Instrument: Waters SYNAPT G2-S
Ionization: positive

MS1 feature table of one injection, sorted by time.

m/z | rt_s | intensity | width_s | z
630.455 | 603 | 1.2e3 | 20 | -
771.608 | 603 | 1.1e3 | 37 | -
467.018 | 603 | 1.1e3 | 32 | -
689.533 | 603 | 1.1e3 | 41 | -
301.075 | 603 | 1.1e3 | 121 | -
356.191 | 603 | 9.4e2 | 52 | -
629.472 | 603 | 9.0e2 | 33 | -
615.236 | 608 | 4.8e3 | 29 | 1
425.325 | 608 | 3.3e3 | 36 | -
367.281 | 608 | 3.1e3 | 20 | -
481.291 | 608 | 3.1e3 | 25 | -
665.495 | 608 | 2.3e3 | 12 | -
379.113 | 612 | 4.7e3 | 42 | 1
343.074 | 612 | 4.0e3 | 37 | 1
485.345 | 612 | 3.5e3 | 29 | -
572.415 | 612 | 2.9e3 | 41 | 1
447.101 | 612 | 2.9e3 | 42 | 1
730.564 | 612 | 2.4e3 | 12 | -
310.310 | 612 | 2.2e3 | 24 | -
579.328 | 612 | 1.8e3 | 24 | -
199.181 | 612 | 1.7e3 | 261 | -
707.475 | 612 | 1.3e3 | 44 | -
660.464 | 612 | 1.0e3 | 24 | -
549.348 | 612 | 8.5e2 | 20 | -
628.466 | 612 | 8.4e2 | 33 | -
488.999 | 612 | 8.3e2 | 24 | -
271.188 | 612 | 8.3e2 | 57 | -
142.939 | 612 | 7.3e2 | 29 | -
628.194 | 615 | 5.0e3 | 49 | 1
633.149 | 615 | 2.3e3 | 61 | 1
649.124 | 615 | 2.1e3 | 15 | -
645.469 | 615 | 1.5e3 | 57 | -
565.377 | 615 | 1.1e3 | 29 | -
473.026 | 615 | 1.0e3 | 37 | -
669.465 | 615 | 8.5e2 | 29 | -
279.094 | 620 | 3.1e3 | 241 | -
586.430 | 620 | 2.3e3 | 37 | 1
607.359 | 620 | 2.3e3 | 49 | 1
395.087 | 620 | 2.2e3 | 42 | -
341.136 | 620 | 2.1e3 | 33 | -
